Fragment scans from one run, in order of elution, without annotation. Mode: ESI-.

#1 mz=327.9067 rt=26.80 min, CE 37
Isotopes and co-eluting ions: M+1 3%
126.9051	100

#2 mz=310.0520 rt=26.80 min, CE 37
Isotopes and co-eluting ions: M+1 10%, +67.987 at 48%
102.0561	100
126.9054	39
170.0432	28
174.0772	26

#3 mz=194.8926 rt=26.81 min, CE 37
71.9010	1
126.9051	100
194.8933	3

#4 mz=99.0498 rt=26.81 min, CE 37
82.9542	100

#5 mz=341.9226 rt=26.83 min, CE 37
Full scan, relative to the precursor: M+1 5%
52.7907	2
57.5689	2
72.2912	4
77.1859	2
87.3697	2
119.7626	2
126.9051	100
130.2067	2
158.9486	2
199.6086	2

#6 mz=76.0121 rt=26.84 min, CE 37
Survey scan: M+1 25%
53.0429	11
54.4207	11
58.5392	12
71.6886	30
71.6921	17
76.0124	100

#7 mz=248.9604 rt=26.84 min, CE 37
98.9491	100
112.9858	1
126.9052	12

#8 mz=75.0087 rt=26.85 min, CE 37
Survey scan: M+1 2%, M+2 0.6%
72.9931	7
75.0088	100

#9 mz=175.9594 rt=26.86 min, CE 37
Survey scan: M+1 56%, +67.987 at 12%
100.9017	19
106.8638	24
108.9912	22
112.8549	20
118.9662	24
146.9612	96
147.9648	100
163.0816	20
175.9590	22

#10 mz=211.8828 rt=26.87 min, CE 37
65.0493	2
82.7445	2
99.8488	2
106.6619	2
126.9052	100
200.7161	2
211.8830	5

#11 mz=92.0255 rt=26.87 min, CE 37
50.3324	9
61.3132	11
62.3148	10
62.4692	9
65.0144	100
72.8764	10
92.0258	38

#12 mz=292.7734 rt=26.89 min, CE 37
63.9069	2
82.0772	2
126.9051	100
292.7738	24

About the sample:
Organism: Mus musculus
Mass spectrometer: Thermo Q Exactive Plus Orbitrap
Run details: material: primary hepatocytes; genotype: wild type; time: 60 min after glutamine; treatment: 5 mM glutamine resupply after glutamine-free medium; chromatography: Other; HILICpak VT50 2D column (150 mm x 2.0 mm, 5 µm particle size, Shodex, Japan)
Study: GLS2KO vs WT mouse hepatocytes
